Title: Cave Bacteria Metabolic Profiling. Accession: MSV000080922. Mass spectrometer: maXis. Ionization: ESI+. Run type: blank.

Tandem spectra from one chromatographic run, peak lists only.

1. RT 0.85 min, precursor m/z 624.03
M/Z	I [%]
331.95	3.0
393.97	2.5
413.98	2.6
415.97	2.1
455.99	5.4
476.00	3.4
477.99	7.1
540.00	10.0
558.02	3.9
622.03	100.0
624.03	2.3

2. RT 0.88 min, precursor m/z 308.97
M/Z	I [%]
46.17	11.9
89.30	10.4
109.98	11.9
137.92	21.9
144.99	10.4
152.95	100.0
154.94	33.8
157.89	11.2
168.92	14.2
170.96	41.0
172.95	36.5
182.10	10.8
186.94	12.8
190.96	16.0
196.94	12.0
209.17	15.6
220.91	12.4
225.33	13.7
230.96	19.3
234.07	11.0
237.23	11.3
308.89	10.6

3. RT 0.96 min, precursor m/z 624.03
M/Z	I [%]
331.95	2.3
393.97	3.8
415.97	2.6
455.98	3.0
475.99	4.9
477.99	5.8
540.01	15.1
541.01	3.7
558.02	5.0
622.03	100.0
624.03	2.9

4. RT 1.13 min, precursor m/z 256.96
M/Z	I [%]
48.05	4.5
100.92	5.0
101.92	4.6
101.95	4.8
102.93	5.8
119.93	6.3
120.94	6.5
132.94	6.4
132.96	8.9
133.95	4.7
134.96	100.0
135.96	6.8
136.95	6.0
150.95	10.7
152.97	17.1
163.03	4.9
168.96	5.8
168.99	6.9
173.10	4.8
178.95	12.1
194.94	4.5
196.96	9.3

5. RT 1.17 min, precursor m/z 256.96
M/Z	I [%]
45.14	4.8
101.92	4.5
113.97	3.4
118.93	7.0
125.08	3.8
129.07	4.7
132.96	5.2
134.96	100.0
135.96	10.2
136.95	7.9
150.95	9.6
152.97	9.3
155.95	3.8
158.04	3.4
159.00	4.7
160.05	3.5
162.95	3.9
178.95	10.8
191.95	3.4
195.92	3.4
196.95	6.6
211.14	4.1

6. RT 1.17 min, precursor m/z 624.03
M/Z	I [%]
331.95	2.7
393.97	3.9
413.98	3.5
455.99	4.3
475.99	4.0
477.99	5.0
540.00	14.1
541.00	2.6
558.02	4.3
622.03	100.0
624.03	2.8

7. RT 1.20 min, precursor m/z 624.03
M/Z	I [%]
331.95	3.6
393.97	4.1
413.98	2.4
415.97	2.5
455.99	3.8
475.99	4.1
477.99	4.9
540.00	14.5
541.01	2.5
558.02	5.0
622.03	100.0
624.03	3.9

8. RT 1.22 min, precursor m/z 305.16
M/Z	I [%]
91.19	12.1
108.65	10.6
116.01	9.1
118.07	9.6
120.02	8.4
135.02	8.4
146.94	8.9
146.99	13.5
149.00	13.6
150.06	9.5
158.08	10.4
163.94	9.9
165.01	11.4
168.91	11.4
179.05	8.7
184.88	8.4
195.00	9.6
228.14	8.8
233.06	8.8
241.01	9.6
248.93	8.5
305.16	100.0

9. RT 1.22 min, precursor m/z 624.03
M/Z	I [%]
331.95	2.3
393.97	4.5
413.98	3.1
415.97	3.0
455.99	5.0
475.99	4.4
477.99	5.9
540.01	13.9
541.01	2.6
558.01	4.3
622.03	100.0
624.03	2.2

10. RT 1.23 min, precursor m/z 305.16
M/Z	I [%]
98.00	10.5
116.99	7.3
137.94	8.6
147.00	8.1
148.00	8.1
149.00	13.9
152.95	13.5
165.01	13.7
167.01	7.8
168.92	10.8
183.02	7.5
196.91	8.3
198.87	7.8
206.14	7.9
217.92	8.3
218.42	9.1
241.88	7.0
245.50	9.3
259.87	7.5
260.87	7.5
288.17	7.6
305.16	100.0

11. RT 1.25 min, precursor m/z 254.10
M/Z	I [%]
98.98	5.7
99.49	6.3
102.93	8.9
117.94	5.0
119.93	7.4
132.96	5.4
134.96	100.0
137.00	5.3
152.97	14.8
158.96	5.8
163.89	5.3
166.96	5.8
172.10	9.8
172.99	6.7
175.05	5.8
176.91	7.6
178.95	12.3
184.08	6.5
196.96	7.2
197.04	5.6
206.95	5.1
224.99	6.2

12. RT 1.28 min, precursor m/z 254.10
M/Z	I [%]
70.25	10.8
104.47	7.8
125.92	8.5
129.93	7.7
134.96	100.0
146.96	7.8
150.95	12.4
152.97	22.2
168.96	12.5
172.10	17.7
176.91	15.3
178.92	10.1
178.95	20.7
179.00	7.7
179.04	8.0
180.90	9.2
181.90	8.2
185.97	8.5
194.07	9.0
194.93	7.7
212.96	8.2
238.12	9.2

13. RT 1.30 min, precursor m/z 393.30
M/Z	I [%]
101.00	7.6
109.53	9.0
122.02	8.7
134.96	8.2
139.02	7.9
150.95	10.1
158.97	7.7
178.95	10.5
180.94	8.4
181.01	7.7
193.99	7.8
195.03	7.3
196.86	7.5
230.04	9.9
240.96	9.3
251.82	7.6
255.48	7.8
287.86	7.5
339.97	8.4
391.08	7.6
393.21	100.0
393.30	9.5

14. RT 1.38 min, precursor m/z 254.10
M/Z	I [%]
63.47	9.5
71.73	10.4
88.94	8.5
98.98	16.6
112.08	17.9
116.97	10.5
120.95	8.5
124.08	9.1
125.03	9.5
126.45	10.7
132.96	24.0
134.96	100.0
142.94	10.3
145.48	8.7
152.97	21.2
163.89	10.7
172.10	35.1
172.95	8.7
176.91	9.0
178.95	20.1
179.90	8.5
212.92	9.5

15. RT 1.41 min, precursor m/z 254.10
M/Z	I [%]
53.04	11.6
93.06	10.7
98.98	16.6
112.08	11.6
120.06	11.4
130.09	11.2
132.96	25.8
134.96	100.0
150.95	14.4
152.96	22.4
152.99	16.9
155.95	10.6
158.95	19.1
161.89	25.5
172.10	64.6
174.11	10.6
174.44	13.1
178.91	15.4
178.95	19.1
181.39	12.2
188.04	10.7
224.98	10.6

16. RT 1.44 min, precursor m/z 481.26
M/Z	I [%]
137.92	3.5
156.08	4.0
171.84	3.6
172.10	7.8
176.98	4.0
179.01	4.2
187.88	3.7
194.09	3.8
195.95	3.9
230.89	3.6
231.21	3.6
239.16	3.8
254.10	12.5
258.00	4.0
291.45	3.5
323.23	3.7
335.83	3.6
341.24	5.9
386.15	3.7
403.09	3.8
481.26	100.0
481.36	3.7

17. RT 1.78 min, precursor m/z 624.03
M/Z	I [%]
331.95	2.9
393.97	3.1
413.98	4.7
415.97	2.5
455.99	4.2
475.99	4.9
477.99	7.2
540.01	22.5
541.01	3.2
558.02	6.8
622.03	100.0
624.03	2.1

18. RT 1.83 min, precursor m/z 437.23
M/Z	I [%]
121.00	15.6
144.95	9.0
151.04	9.1
152.95	11.1
158.96	10.3
180.79	8.7
205.92	10.7
206.89	8.7
217.08	9.4
253.03	10.5
271.07	9.6
274.88	9.0
276.02	10.5
283.05	9.4
297.07	10.1
318.06	10.2
325.19	9.5
334.26	9.1
334.92	8.6
357.10	10.7
437.15	12.9
437.24	100.0

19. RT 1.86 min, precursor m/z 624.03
M/Z	I [%]
125.99	2.2
353.95	2.2
393.97	4.6
415.97	3.4
455.99	2.7
476.00	3.0
477.99	6.5
540.00	12.2
541.01	3.3
558.02	4.2
622.03	100.0
624.03	3.1

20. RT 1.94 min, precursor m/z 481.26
M/Z	I [%]
74.32	10.8
108.05	9.3
133.00	9.9
172.10	14.0
181.17	8.8
204.88	8.9
217.02	10.3
247.05	8.5
264.08	9.2
280.92	9.2
285.90	10.0
294.96	8.5
308.99	10.4
315.88	8.9
317.15	9.0
319.20	9.4
362.05	8.9
362.28	9.0
373.03	8.9
381.70	10.4
405.22	12.9
481.26	100.0

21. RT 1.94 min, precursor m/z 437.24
M/Z	I [%]
115.08	12.1
134.03	10.8
152.95	23.3
156.93	10.3
162.97	18.0
164.93	11.0
197.01	11.3
210.01	10.5
212.92	10.0
237.00	10.3
259.96	14.4
262.00	15.7
273.13	12.6
299.17	10.7
315.08	10.2
329.89	11.6
357.26	12.3
359.13	11.0
365.02	10.5
376.24	11.6
433.99	10.3
437.24	100.0

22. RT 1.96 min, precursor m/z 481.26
M/Z	I [%]
140.08	9.5
158.08	10.5
159.01	10.4
161.02	10.9
163.03	12.0
172.93	9.5
182.86	10.7
185.09	10.9
201.03	11.9
211.10	11.0
212.20	9.7
236.96	9.7
247.12	9.9
269.11	11.4
274.84	10.9
293.14	10.2
302.93	10.9
332.22	9.9
361.03	10.2
446.64	10.7
481.11	16.7
481.26	100.0

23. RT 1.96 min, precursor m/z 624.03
M/Z	I [%]
393.97	4.5
413.98	2.3
415.97	3.1
455.99	3.7
476.00	3.4
477.99	6.0
540.00	11.2
541.01	2.9
558.02	5.6
622.03	100.0
624.04	3.3

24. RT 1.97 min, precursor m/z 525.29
M/Z	I [%]
101.07	10.7
111.23	10.2
124.97	11.8
134.96	10.2
173.10	10.7
247.16	10.7
248.14	10.2
249.15	9.7
254.08	12.5
275.99	9.7
299.99	10.3
310.21	9.9
310.95	11.0
331.22	10.3
334.09	10.2
341.14	9.7
362.39	11.3
372.05	10.8
407.16	11.0
433.23	10.5
448.16	10.5
525.29	100.0

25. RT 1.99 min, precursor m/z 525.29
M/Z	I [%]
103.65	8.8
128.95	10.5
130.09	12.5
144.01	10.5
170.63	10.1
173.10	11.0
180.98	9.8
186.12	11.3
186.93	9.1
205.00	8.8
230.96	14.4
248.97	9.3
252.96	10.4
273.12	8.8
291.11	9.9
296.26	9.3
327.12	9.4
327.22	9.8
331.22	11.5
401.24	11.8
440.97	9.1
525.29	100.0

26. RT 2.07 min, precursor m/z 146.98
M/Z	I [%]
67.33	8.5
69.53	6.1
90.01	9.2
90.88	7.0
99.50	7.4
103.96	47.1
103.98	9.1
105.95	35.2
115.06	9.5
116.48	8.0
118.67	7.0
119.14	6.1
121.97	100.0
122.97	6.4
123.97	51.8
123.99	8.0
130.88	6.0
131.68	6.4
131.96	16.5
132.97	6.0
133.96	41.8
146.98	8.1

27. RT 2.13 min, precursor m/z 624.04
M/Z	I [%]
351.96	2.5
393.97	6.9
455.99	4.4
475.99	3.2
477.99	6.0
540.01	14.0
558.02	5.7
622.03	100.0
624.03	3.1

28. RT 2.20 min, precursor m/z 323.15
M/Z	I [%]
116.07	12.2
118.98	8.2
142.00	7.2
142.95	16.0
152.95	9.2
153.97	7.5
168.92	7.9
173.90	7.1
173.99	7.6
188.13	9.5
198.11	8.6
198.82	9.1
212.10	7.1
221.22	7.2
226.31	7.5
251.12	53.9
254.29	7.5
265.14	13.6
286.88	10.2
306.25	7.5
323.15	100.0
323.21	16.2

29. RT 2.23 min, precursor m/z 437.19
M/Z	I [%]
107.19	10.3
111.08	9.0
134.06	10.3
147.12	8.8
154.98	10.2
158.09	13.2
163.08	12.0
191.12	10.3
210.96	9.6
212.08	9.1
219.09	9.1
219.38	12.2
241.05	11.4
261.20	9.7
301.20	9.1
368.49	9.3
377.23	9.0
379.49	10.0
432.65	10.0
435.24	14.6
437.19	40.7
437.23	100.0

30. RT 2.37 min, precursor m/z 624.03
M/Z	I [%]
289.94	2.3
331.95	2.3
351.96	2.6
393.97	3.9
413.98	3.9
415.97	2.3
455.99	3.3
475.99	4.8
477.99	6.2
540.01	17.0
558.01	2.9
622.03	100.0
624.03	2.8
